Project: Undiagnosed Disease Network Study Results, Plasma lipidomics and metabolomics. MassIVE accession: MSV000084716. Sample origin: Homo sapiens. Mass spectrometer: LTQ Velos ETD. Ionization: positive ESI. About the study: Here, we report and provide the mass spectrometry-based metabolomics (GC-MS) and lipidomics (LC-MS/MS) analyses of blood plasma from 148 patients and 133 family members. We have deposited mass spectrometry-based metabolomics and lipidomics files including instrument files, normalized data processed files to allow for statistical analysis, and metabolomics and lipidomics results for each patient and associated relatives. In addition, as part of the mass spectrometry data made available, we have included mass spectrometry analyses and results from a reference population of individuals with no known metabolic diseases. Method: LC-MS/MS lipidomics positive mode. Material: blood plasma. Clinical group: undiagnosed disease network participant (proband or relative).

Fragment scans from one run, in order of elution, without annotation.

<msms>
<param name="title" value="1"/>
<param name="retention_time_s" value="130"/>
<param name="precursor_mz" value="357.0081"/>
<mz>179.178 247.231 253.108 257.216 269.301 285.209 294.973 295.985 297.008 298.021 299.212 301.150 311.084 312.123 312.994 321.262 339.143 340.086</mz>
<y>4.8 9.8 5.2 5.9 4.9 6.0 30.9 6.3 63.0 5.5 5.6 5.1 87.7 10.2 12.5 12.4 100.0 14.3</y>
</msms>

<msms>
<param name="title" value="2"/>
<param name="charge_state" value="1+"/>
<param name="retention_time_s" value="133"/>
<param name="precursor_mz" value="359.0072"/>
<mz>123.146 203.261 213.024 243.084 247.241 271.224 277.181 295.301 297.048 298.095 299.091 301.306 313.043 314.165 317.191 324.323 341.188 342.223</mz>
<y>13.1 10.7 9.9 8.3 16.3 15.2 10.2 11.2 20.2 7.9 30.3 11.7 73.5 7.7 13.8 10.7 100.0 56.4</y>
</msms>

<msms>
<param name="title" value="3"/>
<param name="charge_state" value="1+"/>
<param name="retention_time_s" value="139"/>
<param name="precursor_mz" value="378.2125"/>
<mz>99.138 101.067 111.087 113.012 115.120 123.134 141.081 157.146 166.040 185.174 248.158 318.159 332.295 333.266 343.233 360.180 361.204 378.208</mz>
<y>33.7 15.5 9.9 26.3 25.6 13.0 20.0 22.1 45.0 11.9 15.9 16.0 35.6 8.8 11.5 66.0 36.7 100.0</y>
</msms>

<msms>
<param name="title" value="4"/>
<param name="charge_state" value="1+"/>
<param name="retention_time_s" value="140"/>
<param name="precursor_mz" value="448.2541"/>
<mz>97.068 99.030 109.041 113.053 114.979 125.148 141.136 157.011 169.082 187.105 204.126 318.188 371.257 385.250 413.240 429.329 430.277 431.167</mz>
<y>10.4 11.7 10.3 8.8 14.8 7.4 8.7 13.2 18.2 6.4 6.8 30.6 10.4 7.3 25.1 6.1 35.4 100.0</y>
</msms>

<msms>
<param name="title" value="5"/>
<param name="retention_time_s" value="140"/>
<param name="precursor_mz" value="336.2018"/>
<mz>101.136 113.092 115.120 123.071 166.154 222.253 274.327 276.113 278.197 285.239 290.227 291.182 294.307 300.265 301.162 308.149 318.167 319.196</mz>
<y>8.4 7.4 6.9 9.9 5.5 10.2 7.1 9.5 6.8 5.8 8.7 6.2 5.6 11.5 5.9 8.1 100.0 37.8</y>
</msms>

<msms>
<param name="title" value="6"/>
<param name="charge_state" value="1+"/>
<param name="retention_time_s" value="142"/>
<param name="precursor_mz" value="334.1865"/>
<mz>97.024 99.043 101.109 109.002 110.987 113.061 115.156 131.047 141.172 149.063 157.091 167.157 169.156 171.116 215.103 299.109 316.171 317.219</mz>
<y>45.3 29.5 28.2 24.2 16.1 22.1 46.5 15.8 13.8 26.6 20.1 30.1 43.3 42.4 14.3 15.4 100.0 94.1</y>
</msms>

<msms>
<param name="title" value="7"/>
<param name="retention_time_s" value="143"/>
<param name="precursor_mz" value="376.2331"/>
<mz>97.131 99.047 101.012 111.034 113.004 115.037 123.164 141.070 157.026 169.132 246.235 299.308 301.212 313.276 316.233 331.020 341.184 359.181</mz>
<y>11.1 36.3 5.8 7.2 10.1 7.0 6.1 6.2 59.6 7.0 5.9 7.8 7.2 6.3 8.5 7.3 40.2 100.0</y>
</msms>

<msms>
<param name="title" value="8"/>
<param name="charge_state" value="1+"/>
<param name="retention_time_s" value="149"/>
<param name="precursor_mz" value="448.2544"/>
<mz>97.084 99.045 109.121 113.017 115.020 123.115 125.109 141.088 157.137 169.071 204.042 318.173 371.224 381.228 412.453 413.315 430.361 431.216</mz>
<y>13.5 18.2 13.6 13.3 16.1 17.8 10.8 10.4 17.6 22.3 10.4 39.4 12.7 12.2 10.5 34.0 65.5 100.0</y>
</msms>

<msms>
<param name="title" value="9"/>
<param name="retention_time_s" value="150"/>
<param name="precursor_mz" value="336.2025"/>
<mz>101.126 109.077 113.082 115.134 123.148 141.160 151.149 159.050 204.176 248.308 276.223 278.272 290.188 300.330 301.193 304.159 318.251 319.174</mz>
<y>10.4 5.7 7.0 7.9 9.0 5.3 5.6 4.6 5.4 6.8 13.3 11.8 14.1 14.3 10.8 9.4 100.0 51.5</y>
</msms>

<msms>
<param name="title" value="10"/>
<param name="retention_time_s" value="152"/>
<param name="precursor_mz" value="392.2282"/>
<mz>99.105 101.079 113.038 115.137 123.150 157.065 169.023 331.052 332.160 335.276 337.092 346.340 356.089 357.243 373.404 374.264 375.186 384.194</mz>
<y>27.3 12.9 25.7 15.4 19.4 32.4 14.3 17.0 44.3 19.7 31.5 14.6 14.4 36.1 15.5 97.0 100.0 33.6</y>
</msms>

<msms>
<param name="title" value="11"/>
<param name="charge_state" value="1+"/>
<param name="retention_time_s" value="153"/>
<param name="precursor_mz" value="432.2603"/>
<mz>275.082 415.257</mz>
<y>12.1 100.0</y>
</msms>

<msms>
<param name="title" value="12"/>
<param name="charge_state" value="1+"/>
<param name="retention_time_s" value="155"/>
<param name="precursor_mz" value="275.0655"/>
<mz>98.975 215.089 275.066</mz>
<y>1.6 0.8 100.0</y>
</msms>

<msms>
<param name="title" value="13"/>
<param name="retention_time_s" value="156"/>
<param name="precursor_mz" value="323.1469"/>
<mz>123.006 137.033 175.062 179.118 191.144 193.054 207.060 209.019 221.161 223.076 235.197 249.068 251.080 263.083 265.218 277.308 287.173 305.192</mz>
<y>32.7 18.3 17.1 9.7 8.6 50.9 10.4 69.6 10.6 40.5 34.6 16.5 11.4 99.8 24.8 14.8 9.2 100.0</y>
</msms>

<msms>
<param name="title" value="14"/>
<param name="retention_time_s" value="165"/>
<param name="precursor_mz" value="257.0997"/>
<mz>127.153 133.144 137.147 155.063 169.180 175.010 183.102 185.159 197.236 199.178 211.244 213.110 215.082 221.204 225.178 229.247 239.161 240.181</mz>
<y>7.3 7.1 9.8 7.7 15.8 100.0 11.0 6.3 13.4 8.6 53.7 22.7 10.7 9.5 19.0 7.4 97.1 14.9</y>
</msms>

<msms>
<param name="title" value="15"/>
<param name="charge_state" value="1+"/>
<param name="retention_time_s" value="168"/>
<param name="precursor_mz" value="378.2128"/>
<mz>97.135 99.122 101.111 115.081 123.073 139.162 157.071 166.049 185.034 248.220 290.310 296.199 318.120 332.216 343.209 360.214 361.231 378.217</mz>
<y>2.7 7.9 3.3 4.2 3.7 2.1 5.0 11.1 4.5 3.2 4.2 2.0 6.6 8.9 2.7 16.8 13.2 100.0</y>
</msms>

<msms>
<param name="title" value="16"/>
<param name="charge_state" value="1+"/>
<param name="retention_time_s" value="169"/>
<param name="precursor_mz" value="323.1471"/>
<mz>123.041 137.038 165.076 175.139 179.040 193.054 205.090 207.159 209.017 223.136 235.134 251.130 261.258 263.083 265.116 277.157 279.200 305.147</mz>
<y>21.9 16.4 9.8 10.3 11.2 37.1 8.5 10.3 44.6 30.0 35.2 10.3 10.3 98.8 25.3 15.8 9.1 100.0</y>
</msms>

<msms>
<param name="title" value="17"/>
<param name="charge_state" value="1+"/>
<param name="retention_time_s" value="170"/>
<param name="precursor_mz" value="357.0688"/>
<mz>275.071 339.242</mz>
<y>100.0 6.1</y>
</msms>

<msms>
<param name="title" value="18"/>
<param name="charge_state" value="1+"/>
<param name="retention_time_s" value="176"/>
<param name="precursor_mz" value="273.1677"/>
<mz>101.119 113.075 123.086 161.132 173.129 189.222 191.117 197.239 213.229 215.166 217.028 227.258 231.167 237.240 241.217 245.180 255.248 256.157</mz>
<y>8.9 7.4 7.8 18.5 10.5 11.7 6.0 10.7 15.2 27.2 6.3 32.9 20.6 8.7 6.6 11.9 100.0 51.1</y>
</msms>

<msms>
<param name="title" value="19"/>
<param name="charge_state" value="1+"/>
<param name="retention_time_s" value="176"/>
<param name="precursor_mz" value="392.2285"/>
<mz>97.052 101.102 109.033 113.009 115.146 123.088 149.098 157.060 169.127 262.016 329.301 332.339 336.945 341.206 356.295 357.245 374.130 375.147</mz>
<y>15.2 8.8 8.9 22.9 10.3 10.9 9.0 23.3 7.5 8.4 10.5 9.0 7.0 11.8 7.3 29.4 67.2 100.0</y>
</msms>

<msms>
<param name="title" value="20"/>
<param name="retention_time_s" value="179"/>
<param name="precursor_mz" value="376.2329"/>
<mz>99.036 101.080 109.037 113.086 115.064 123.134 125.055 155.094 157.012 169.081 171.095 246.256 299.252 316.257 331.288 341.241 358.312 359.177</mz>
<y>35.7 4.9 5.2 9.5 7.3 6.2 4.1 4.4 46.1 6.9 4.2 4.2 7.6 7.3 4.5 40.0 22.2 100.0</y>
</msms>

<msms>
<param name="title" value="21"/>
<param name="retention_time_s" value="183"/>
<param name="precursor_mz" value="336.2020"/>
<mz>97.100 101.072 109.101 111.085 115.111 123.026 168.109 206.189 218.209 222.165 248.207 276.201 277.178 278.298 290.225 301.170 318.212 319.191</mz>
<y>12.5 6.7 5.4 6.1 9.0 7.2 5.1 6.1 5.2 8.2 13.3 9.8 13.0 9.2 6.4 8.9 100.0 46.5</y>
</msms>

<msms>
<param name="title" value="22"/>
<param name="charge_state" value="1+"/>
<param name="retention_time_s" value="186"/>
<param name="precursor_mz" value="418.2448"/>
<mz>123.056 167.158 265.207 275.154 305.233 317.260 331.311 337.331 342.316 359.258 361.260 373.375 375.110 377.360 383.335 384.268 401.283 402.222</mz>
<y>4.5 4.5 5.8 10.1 7.5 5.4 13.3 5.4 4.8 20.4 13.9 8.4 5.9 6.3 14.5 6.6 100.0 61.0</y>
</msms>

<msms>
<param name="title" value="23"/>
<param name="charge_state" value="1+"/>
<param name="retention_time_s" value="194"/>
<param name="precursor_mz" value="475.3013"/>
<mz>113.027 123.035 157.042 346.208 399.272 401.179 425.280 441.284 457.399 458.444 459.271</mz>
<y>8.8 8.3 7.1 11.8 8.9 5.0 4.4 22.0 6.6 23.3 100.0</y>
</msms>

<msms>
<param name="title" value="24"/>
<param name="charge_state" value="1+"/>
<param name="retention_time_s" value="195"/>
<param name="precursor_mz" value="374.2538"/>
<mz>113.060 146.118 374.254</mz>
<y>37.1 87.2 100.0</y>
</msms>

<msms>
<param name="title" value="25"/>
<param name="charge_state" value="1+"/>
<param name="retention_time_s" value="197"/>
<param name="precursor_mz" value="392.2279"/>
<mz>97.133 99.115 111.064 113.060 115.125 123.127 157.113 169.122 171.202 262.213 329.257 332.244 337.044 341.117 356.309 357.242 374.257 375.206</mz>
<y>14.6 21.2 8.7 18.0 12.0 9.0 25.3 7.1 7.3 12.0 10.0 8.9 7.7 6.6 7.2 32.2 44.4 100.0</y>
</msms>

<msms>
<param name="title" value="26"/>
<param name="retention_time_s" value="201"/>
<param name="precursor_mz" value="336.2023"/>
<mz>97.125 99.132 101.126 115.134 131.104 137.151 164.103 204.175 222.187 233.151 248.225 276.175 277.292 278.339 290.271 300.244 318.287 319.167</mz>
<y>11.4 7.5 6.6 9.9 6.6 9.9 5.1 5.9 6.7 7.5 9.6 13.7 8.7 5.9 14.4 12.7 100.0 46.5</y>
</msms>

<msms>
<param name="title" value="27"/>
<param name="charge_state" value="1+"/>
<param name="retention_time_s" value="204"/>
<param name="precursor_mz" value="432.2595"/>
<mz>99.051 111.047 113.028 123.030 302.258 355.250 381.334 387.223 397.187 415.221</mz>
<y>7.0 4.3 6.5 5.0 5.4 5.4 4.3 20.1 15.8 100.0</y>
</msms>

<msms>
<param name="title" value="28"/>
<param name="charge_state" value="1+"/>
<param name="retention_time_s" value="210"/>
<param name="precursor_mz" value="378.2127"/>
<mz>85.091 97.071 99.061 111.077 113.104 123.118 137.120 141.084 157.008 168.922 231.072 248.250 318.219 332.389 342.215 343.167 360.261 361.202</mz>
<y>12.7 43.0 54.0 30.8 35.5 48.9 14.6 27.8 61.8 11.7 13.3 43.3 10.9 12.4 14.0 29.6 100.0 71.3</y>
</msms>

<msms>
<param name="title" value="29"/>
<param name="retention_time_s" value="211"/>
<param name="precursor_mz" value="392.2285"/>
<mz>97.087 99.066 101.114 113.034 115.076 125.069 141.154 157.140 169.180 262.132 304.180 329.123 332.329 341.246 356.342 357.235 374.309 375.164</mz>
<y>20.8 28.4 10.6 32.2 16.2 11.2 10.3 34.9 12.3 11.7 10.0 17.2 12.8 13.0 11.0 36.5 72.5 100.0</y>
</msms>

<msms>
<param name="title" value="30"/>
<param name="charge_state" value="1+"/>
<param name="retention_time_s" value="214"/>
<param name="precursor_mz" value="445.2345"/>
<mz>109.101 135.825 137.073 143.058 185.792 188.118 218.008 230.145 237.148 253.195 271.206 313.162 341.017 359.029 398.413 437.315</mz>
<y>11.7 7.3 7.6 7.4 7.7 8.2 8.1 9.8 11.1 31.5 100.0 10.9 17.4 19.1 9.3 9.4</y>
</msms>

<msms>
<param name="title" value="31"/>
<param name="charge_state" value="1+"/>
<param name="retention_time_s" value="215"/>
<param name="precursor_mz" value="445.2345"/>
<mz>253.221 255.175 271.192 313.182 325.348 341.190 357.269 385.205 387.263 399.235 409.215 410.276 426.306 427.279 428.254 429.154 436.750 445.229</mz>
<y>5.8 7.2 45.4 8.9 5.3 6.8 9.4 13.6 9.9 20.9 9.1 8.9 8.9 82.7 44.3 75.5 20.9 100.0</y>
</msms>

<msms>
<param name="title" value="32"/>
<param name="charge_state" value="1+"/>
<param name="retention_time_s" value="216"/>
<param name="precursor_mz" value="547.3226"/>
<mz>373.461 375.276 401.274 417.245 449.148 459.288 470.107 473.304 487.224 489.347 503.433 511.537 512.289 515.373 528.801 529.418 530.285 538.446</mz>
<y>10.3 8.6 8.1 43.8 14.1 19.2 10.9 10.2 43.9 23.1 8.1 9.4 26.8 11.1 27.2 100.0 62.7 10.7</y>
</msms>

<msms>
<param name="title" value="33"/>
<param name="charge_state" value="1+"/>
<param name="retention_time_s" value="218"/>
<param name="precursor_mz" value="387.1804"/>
<mz>105.044 119.018 127.024 145.005 233.055 263.047 265.062 281.098 369.193 387.184</mz>
<y>100.0 6.3 16.8 5.0 4.7 15.3 9.8 49.2 8.4 6.2</y>
</msms>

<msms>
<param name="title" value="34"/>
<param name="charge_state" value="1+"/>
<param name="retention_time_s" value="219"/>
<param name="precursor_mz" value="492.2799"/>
<mz>111.122 113.013 115.110 123.129 141.128 157.152 248.155 362.253 415.267 429.129 432.264 434.318 457.125 473.479 474.354 475.233 483.251 492.284</mz>
<y>14.3 13.4 8.3 15.9 8.5 19.2 5.9 30.2 6.6 7.1 29.7 11.1 32.3 11.9 67.1 46.1 5.4 100.0</y>
</msms>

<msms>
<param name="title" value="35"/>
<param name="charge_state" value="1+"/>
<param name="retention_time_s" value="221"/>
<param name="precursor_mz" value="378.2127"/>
<mz>97.130 99.039 101.000 111.144 113.124 115.123 123.161 141.118 142.102 155.117 157.125 231.155 248.142 320.213 342.242 343.256 360.267 361.178</mz>
<y>34.1 71.8 33.5 29.4 45.7 40.2 20.2 24.0 15.1 13.0 45.2 15.8 30.9 19.4 13.1 23.9 96.4 100.0</y>
</msms>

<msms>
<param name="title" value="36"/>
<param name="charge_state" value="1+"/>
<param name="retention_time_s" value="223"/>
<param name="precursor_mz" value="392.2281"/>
<mz>97.101 99.041 101.122 111.045 113.085 115.029 123.057 127.109 149.023 157.141 262.200 329.262 332.148 337.096 356.210 357.246 374.239 375.253</mz>
<y>18.2 25.8 8.5 6.9 22.5 13.1 14.7 8.1 6.7 23.9 7.9 8.9 10.9 6.7 11.8 27.0 67.1 100.0</y>
</msms>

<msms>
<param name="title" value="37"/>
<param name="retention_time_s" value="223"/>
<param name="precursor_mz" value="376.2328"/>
<mz>97.099 99.041 111.067 113.040 115.150 127.126 141.095 155.176 157.069 169.215 299.227 313.168 316.090 331.280 341.150 344.278 358.242 359.210</mz>
<y>10.9 37.2 7.9 9.7 5.4 4.8 6.5 4.3 54.2 6.9 6.5 5.1 8.3 6.0 40.6 5.6 26.0 100.0</y>
</msms>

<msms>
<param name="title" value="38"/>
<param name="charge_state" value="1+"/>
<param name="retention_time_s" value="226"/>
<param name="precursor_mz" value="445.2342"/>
<mz>253.104 271.191 313.163 315.055 347.064 357.095 385.322 387.177 399.230 409.185 410.200 427.235 428.200 429.091 436.780</mz>
<y>9.0 100.0 5.1 5.7 5.0 4.3 8.0 4.9 19.3 11.2 7.2 68.3 33.1 42.8 10.1</y>
</msms>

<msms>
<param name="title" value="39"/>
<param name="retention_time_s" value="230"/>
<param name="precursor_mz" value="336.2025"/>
<mz>95.034 97.045 99.105 101.132 113.150 115.151 123.145 131.135 137.155 164.135 276.330 285.122 291.288 292.162 300.293 301.124 318.221 319.178</mz>
<y>5.2 16.3 7.7 5.6 10.0 10.4 8.7 10.5 5.6 4.7 16.6 8.9 6.1 5.9 10.8 6.4 100.0 47.2</y>
</msms>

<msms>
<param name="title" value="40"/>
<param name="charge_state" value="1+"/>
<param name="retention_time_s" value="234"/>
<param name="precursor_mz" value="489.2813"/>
<mz>123.099 255.068 357.155 359.217 375.200 385.357 391.064 401.195 429.091 431.258 443.460 453.430 454.269 470.537 471.344 472.342 480.786 489.285</mz>
<y>3.1 2.7 3.0 3.7 3.5 3.3 2.8 3.6 5.4 5.6 3.3 7.1 5.5 6.1 36.3 26.5 17.7 100.0</y>
</msms>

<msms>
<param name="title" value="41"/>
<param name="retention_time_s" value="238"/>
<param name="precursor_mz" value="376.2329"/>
<mz>97.074 99.032 101.011 109.121 111.032 113.064 115.106 123.054 157.071 169.075 246.264 299.262 301.161 313.258 317.136 341.213 358.366 359.169</mz>
<y>11.3 37.9 5.2 5.3 5.7 10.3 7.3 5.2 46.7 6.1 5.1 6.7 5.4 5.6 4.6 36.9 23.4 100.0</y>
</msms>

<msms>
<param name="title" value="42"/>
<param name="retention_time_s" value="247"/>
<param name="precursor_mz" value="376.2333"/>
<mz>97.067 99.015 109.069 113.022 115.073 123.095 141.049 157.045 169.119 171.136 246.222 299.066 313.284 331.245 341.166 358.188 359.154 376.233</mz>
<y>11.5 32.9 5.2 11.1 7.2 7.1 6.3 46.6 6.5 4.1 4.1 5.2 4.2 5.0 33.8 27.5 100.0 31.2</y>
</msms>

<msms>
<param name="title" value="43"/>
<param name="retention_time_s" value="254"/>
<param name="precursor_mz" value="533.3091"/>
<mz>403.343 433.485 435.148 445.320 456.086 457.112 459.323 471.542 473.191 473.907 475.149 489.258 497.311 498.358 515.294 516.272 524.875 533.305</mz>
<y>11.0 4.4 4.4 4.2 4.6 4.6 4.2 3.8 15.4 4.7 15.9 3.9 5.0 11.8 35.7 24.7 24.0 100.0</y>
</msms>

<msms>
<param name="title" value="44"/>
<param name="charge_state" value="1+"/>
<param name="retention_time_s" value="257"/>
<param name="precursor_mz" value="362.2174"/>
<mz>95.096 97.056 98.986 101.070 111.092 113.093 115.081 123.129 141.169 157.128 181.215 191.139 232.217 295.138 303.061 327.204 345.189 362.223</mz>
<y>6.1 18.4 25.1 11.1 7.5 13.0 7.8 12.2 5.1 17.6 5.2 7.2 9.2 4.8 5.3 10.5 100.0 50.1</y>
</msms>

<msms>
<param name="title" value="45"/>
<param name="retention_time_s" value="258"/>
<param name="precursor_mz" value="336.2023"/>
<mz>97.052 99.121 101.029 113.083 131.114 164.200 189.139 222.279 247.200 276.173 278.263 291.122 300.202 301.180 304.219 308.315 318.266 319.280</mz>
<y>11.4 6.9 5.8 7.7 7.3 9.7 5.6 7.1 11.8 14.5 7.8 7.1 12.4 7.8 6.6 7.3 100.0 25.4</y>
</msms>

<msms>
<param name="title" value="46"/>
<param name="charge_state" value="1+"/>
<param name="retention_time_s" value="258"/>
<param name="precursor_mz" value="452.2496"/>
<mz>97.119 99.092 113.056 115.127 123.126 157.147 193.101 321.253 322.226 364.351 392.352 393.267 394.322 406.352 416.272 417.234 434.342 435.299</mz>
<y>18.5 23.0 30.8 13.3 12.2 14.2 11.3 12.4 10.9 17.2 33.5 11.6 10.6 11.4 21.6 17.5 100.0 78.8</y>
</msms>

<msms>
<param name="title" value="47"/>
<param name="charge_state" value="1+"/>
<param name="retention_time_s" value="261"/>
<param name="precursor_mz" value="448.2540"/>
<mz>97.056 99.018 113.003 115.072 123.132 157.070 169.071 256.248 273.205 274.199 318.268 391.102 392.085 402.313 413.264 429.331 430.338 431.195</mz>
<y>11.8 15.6 11.7 11.9 13.4 13.9 19.8 14.0 68.5 100.0 29.2 25.6 94.0 26.4 28.7 11.7 45.5 89.1</y>
</msms>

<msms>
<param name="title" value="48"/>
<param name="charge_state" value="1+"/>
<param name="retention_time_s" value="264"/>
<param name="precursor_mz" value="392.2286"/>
<mz>99.084 111.105 115.089 123.073 127.144 131.129 141.153 157.058 169.106 171.092 262.194 329.301 332.338 341.198 356.287 357.183 374.341 375.211</mz>
<y>22.2 10.4 17.2 11.3 8.1 8.9 7.4 21.9 10.3 9.2 10.8 14.8 18.1 9.5 8.4 31.0 67.7 100.0</y>
</msms>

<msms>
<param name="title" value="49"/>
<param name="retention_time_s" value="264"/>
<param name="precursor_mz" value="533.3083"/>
<mz>255.122 288.910 300.910 304.905 317.913 322.914 347.923 415.858 431.854 433.870 473.875 474.871 492.883</mz>
<y>4.1 9.9 7.5 9.3 5.9 12.9 24.4 12.9 4.1 5.0 6.0 100.0 19.3</y>
</msms>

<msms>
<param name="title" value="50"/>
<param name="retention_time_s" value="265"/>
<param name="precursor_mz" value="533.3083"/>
<mz>360.246 403.244 415.805 435.197 445.324 457.222 459.352 473.229 473.914 475.047 489.322 497.390 498.347 514.775 515.411 516.298 524.884 525.493</mz>
<y>10.8 20.9 12.6 10.1 13.8 9.7 10.0 28.9 24.6 36.5 9.8 18.3 28.7 20.8 100.0 46.6 33.8 14.5</y>
</msms>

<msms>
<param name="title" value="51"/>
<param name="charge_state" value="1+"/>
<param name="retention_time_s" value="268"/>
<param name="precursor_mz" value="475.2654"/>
<mz>99.029 113.006 123.002 157.108 346.290 399.225 416.221 441.315 457.341 458.440 459.250</mz>
<y>4.3 6.7 8.1 7.9 12.0 7.5 5.5 15.6 6.0 19.5 100.0</y>
</msms>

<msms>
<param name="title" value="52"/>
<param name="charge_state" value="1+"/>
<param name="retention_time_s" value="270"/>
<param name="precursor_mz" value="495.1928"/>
<mz>127.015 179.047 181.026 195.042 209.057 227.047 283.110 313.120 369.183 383.066 439.129 495.190</mz>
<y>7.9 9.7 27.2 10.7 6.4 5.1 15.6 46.4 87.8 6.3 100.0 75.2</y>
</msms>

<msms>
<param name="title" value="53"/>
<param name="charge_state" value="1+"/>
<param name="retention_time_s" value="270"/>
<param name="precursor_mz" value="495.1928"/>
<mz>369.230 439.155</mz>
<y>14.9 100.0</y>
</msms>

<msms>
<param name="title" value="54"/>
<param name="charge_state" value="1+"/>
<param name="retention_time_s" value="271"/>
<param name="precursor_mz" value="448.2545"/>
<mz>97.133 99.057 109.035 113.045 115.101 123.052 141.186 157.046 169.043 204.090 273.226 274.178 318.166 392.114 413.180 429.422 430.476 431.251</mz>
<y>12.8 17.5 15.4 14.2 14.6 18.0 14.0 18.4 31.2 13.0 27.7 42.0 36.9 39.5 31.9 13.5 75.9 100.0</y>
</msms>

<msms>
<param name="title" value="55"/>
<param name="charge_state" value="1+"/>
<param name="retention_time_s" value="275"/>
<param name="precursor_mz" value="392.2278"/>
<mz>97.061 99.091 101.091 111.062 113.046 115.147 123.113 149.050 157.180 262.301 329.295 332.186 337.062 346.300 356.289 357.146 374.354 375.223</mz>
<y>25.4 34.0 12.4 18.7 25.0 13.9 12.6 10.9 28.9 11.2 10.1 10.3 11.9 10.0 13.2 25.8 84.2 100.0</y>
</msms>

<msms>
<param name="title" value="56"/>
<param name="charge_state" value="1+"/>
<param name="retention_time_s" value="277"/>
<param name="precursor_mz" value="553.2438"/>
<mz>309.186 367.207 423.301 465.285 493.219 495.182 534.372 535.313</mz>
<y>5.0 4.5 10.3 4.7 9.7 100.0 5.0 18.5</y>
</msms>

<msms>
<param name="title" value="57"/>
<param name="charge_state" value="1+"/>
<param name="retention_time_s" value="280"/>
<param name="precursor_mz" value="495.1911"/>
<mz>369.231 439.166</mz>
<y>17.9 100.0</y>
</msms>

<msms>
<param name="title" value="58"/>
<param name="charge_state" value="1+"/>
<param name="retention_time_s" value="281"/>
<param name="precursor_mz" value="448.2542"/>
<mz>97.036 99.114 101.024 109.008 113.004 115.055 123.077 125.127 157.033 169.144 187.130 318.254 381.334 403.291 412.749 413.366 430.320 431.224</mz>
<y>10.6 15.4 10.3 14.9 13.3 13.0 10.7 10.0 11.1 25.1 10.5 41.1 11.3 10.2 15.8 21.8 46.5 100.0</y>
</msms>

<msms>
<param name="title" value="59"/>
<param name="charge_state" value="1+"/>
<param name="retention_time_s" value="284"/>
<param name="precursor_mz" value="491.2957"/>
<mz>111.125 115.123 123.147 125.129 141.112 157.165 215.194 248.207 362.278 404.279 417.194 425.266 432.322 446.512 457.338 473.464 474.451 475.401</mz>
<y>15.3 13.2 15.3 10.3 10.4 23.6 10.2 10.9 46.9 9.5 12.0 10.3 29.9 9.7 32.6 13.2 100.0 72.3</y>
</msms>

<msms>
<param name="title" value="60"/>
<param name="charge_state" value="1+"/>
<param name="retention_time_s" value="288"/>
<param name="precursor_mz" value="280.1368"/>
<mz>128.138 137.168 149.101 165.081 179.232 184.092 193.112 196.215 202.246 209.217 221.164 222.260 234.197 244.213 245.213 252.075 262.160 263.206</mz>
<y>34.6 6.0 5.5 49.0 4.4 4.9 11.3 5.3 5.0 4.4 5.5 5.5 8.8 14.6 31.2 5.1 85.4 100.0</y>
</msms>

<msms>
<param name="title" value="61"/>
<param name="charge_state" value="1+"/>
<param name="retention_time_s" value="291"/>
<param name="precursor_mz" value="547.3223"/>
<mz>373.185 417.226 433.353 449.171 459.316 470.352 485.467 487.359 488.690 489.354 502.394 503.463 511.554 512.388 528.760 529.404 530.354 538.267</mz>
<y>9.6 34.4 8.8 7.7 9.5 11.0 7.7 31.0 8.7 17.1 7.8 11.9 10.5 32.5 21.3 100.0 76.6 16.2</y>
</msms>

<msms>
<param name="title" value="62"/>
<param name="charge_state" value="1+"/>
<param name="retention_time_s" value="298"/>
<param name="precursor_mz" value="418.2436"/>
<mz>99.005 109.027 111.125 113.077 123.046 157.193 169.134 341.213 343.224 355.337 358.304 383.210 400.218 401.196</mz>
<y>8.4 4.2 6.3 5.4 6.5 12.4 5.9 15.0 5.1 4.8 6.3 19.3 29.4 100.0</y>
</msms>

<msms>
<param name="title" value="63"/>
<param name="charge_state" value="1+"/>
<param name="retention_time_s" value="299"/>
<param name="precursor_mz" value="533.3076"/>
<mz>329.235 360.260 403.287 433.386 445.353 457.211 473.301 474.030 475.164 487.546 488.490 489.333 497.459 498.327 514.400 515.372 516.284 524.806</mz>
<y>10.7 10.3 36.1 11.3 15.5 9.8 33.9 11.5 28.4 12.9 17.0 11.5 18.3 24.7 9.6 100.0 54.4 39.2</y>
</msms>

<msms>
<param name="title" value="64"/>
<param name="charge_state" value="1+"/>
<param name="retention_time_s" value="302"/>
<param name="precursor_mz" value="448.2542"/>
<mz>97.083 99.087 109.144 113.060 115.037 123.054 125.104 141.109 157.033 169.109 318.290 371.138 393.212 403.229 413.313 429.294 430.370 431.226</mz>
<y>10.7 14.0 12.2 13.5 16.8 12.5 9.4 11.2 12.1 19.4 36.4 15.1 31.6 9.5 22.5 13.9 44.4 100.0</y>
</msms>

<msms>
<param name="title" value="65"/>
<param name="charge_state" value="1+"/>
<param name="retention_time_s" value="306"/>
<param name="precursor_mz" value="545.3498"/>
<mz>297.213 341.175 355.268 415.291 457.199 468.491 469.435 485.378 486.558 487.373 489.221 499.414 509.463 510.286 526.501 527.350 528.403 545.346</mz>
<y>5.5 6.6 5.6 12.1 8.4 17.0 15.7 16.8 19.0 15.8 10.0 9.3 7.1 10.2 6.3 50.1 32.6 100.0</y>
</msms>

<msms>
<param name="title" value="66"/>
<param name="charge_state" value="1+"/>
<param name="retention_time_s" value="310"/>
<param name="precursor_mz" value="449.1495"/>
<mz>147.117 260.993 337.024 393.087 449.148</mz>
<y>4.3 32.0 53.9 100.0 41.9</y>
</msms>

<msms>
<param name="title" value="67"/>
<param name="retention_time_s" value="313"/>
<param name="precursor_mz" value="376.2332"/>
<mz>97.116 98.999 109.024 113.051 123.158 141.163 157.026 169.153 299.130 313.182 315.696 319.102 320.079 341.116 357.228 358.328 359.150 376.228</mz>
<y>10.4 29.8 4.8 10.4 8.2 8.1 49.8 5.5 7.7 6.1 4.9 18.3 72.0 40.8 5.4 31.6 100.0 62.8</y>
</msms>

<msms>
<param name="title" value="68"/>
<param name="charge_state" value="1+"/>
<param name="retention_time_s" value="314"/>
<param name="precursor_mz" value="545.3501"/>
<mz>299.297 311.228 341.220 413.330 415.426 447.217 457.228 468.346 469.373 485.283 486.547 487.395 489.180 499.522 509.434 510.357 527.328 528.388</mz>
<y>15.4 12.6 10.9 12.2 20.7 15.3 22.9 24.5 44.2 30.3 13.6 33.4 21.1 11.4 19.5 40.6 100.0 55.5</y>
</msms>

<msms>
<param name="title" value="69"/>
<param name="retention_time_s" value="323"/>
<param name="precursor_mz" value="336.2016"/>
<mz>97.085 99.138 101.139 113.134 115.023 123.089 164.148 218.123 220.129 222.095 248.270 276.168 278.166 290.227 300.090 301.077 318.203 319.100</mz>
<y>8.9 6.2 10.0 4.9 9.4 6.0 9.3 5.9 4.8 9.8 8.6 11.8 6.7 6.1 9.5 14.1 100.0 36.2</y>
</msms>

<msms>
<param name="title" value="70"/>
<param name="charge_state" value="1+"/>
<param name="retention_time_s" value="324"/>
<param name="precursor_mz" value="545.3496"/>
<mz>181.087 225.161 269.085 341.318 357.229 372.334 415.166 441.166 457.251 469.435 470.995 485.225 487.314 501.477 509.475 510.369 527.337 528.277</mz>
<y>11.3 7.8 7.7 17.0 13.6 10.8 31.8 8.4 17.8 9.8 13.2 34.5 24.1 12.4 11.5 20.5 100.0 70.5</y>
</msms>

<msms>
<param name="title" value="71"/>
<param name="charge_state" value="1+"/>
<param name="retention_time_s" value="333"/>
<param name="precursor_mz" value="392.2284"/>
<mz>97.037 99.018 111.102 113.030 115.087 123.154 127.074 149.139 157.070 329.218 332.267 337.032 341.274 346.327 357.169 373.264 374.269 375.173</mz>
<y>18.6 26.0 10.6 34.1 9.7 12.5 8.7 8.8 26.5 11.2 10.8 12.9 9.4 10.3 33.5 11.5 100.0 90.0</y>
</msms>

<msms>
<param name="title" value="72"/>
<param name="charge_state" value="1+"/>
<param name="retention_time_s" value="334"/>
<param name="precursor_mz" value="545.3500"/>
<mz>181.117 225.189 341.198 359.223 413.248 415.296 416.251 457.236 469.660 485.247 487.197 508.516 510.380 515.168 526.713 527.365 528.332 536.396</mz>
<y>9.8 9.1 9.2 11.0 11.7 22.4 10.0 19.6 21.6 20.2 11.4 8.8 9.7 9.8 17.0 100.0 50.9 11.8</y>
</msms>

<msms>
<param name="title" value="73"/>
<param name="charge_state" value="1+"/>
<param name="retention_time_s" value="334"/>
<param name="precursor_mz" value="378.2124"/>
<mz>97.103 99.049 101.072 111.151 113.110 115.153 123.113 141.061 142.176 156.960 159.183 231.241 234.067 248.193 318.289 343.269 360.266 361.318</mz>
<y>33.2 77.6 27.6 41.1 50.6 38.4 27.7 28.0 22.9 47.3 19.0 21.4 35.5 36.7 18.9 20.8 100.0 62.4</y>
</msms>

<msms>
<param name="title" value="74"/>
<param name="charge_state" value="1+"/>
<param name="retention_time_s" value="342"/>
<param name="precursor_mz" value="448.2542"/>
<mz>101.103 109.041 111.126 115.114 141.163 157.075 169.087 187.144 204.140 290.237 318.270 371.233 397.293 403.424 413.323 429.484 430.405 431.273</mz>
<y>7.9 14.1 8.6 16.7 14.5 14.6 30.4 8.2 8.5 7.3 38.1 8.6 7.3 11.7 25.8 20.5 67.5 100.0</y>
</msms>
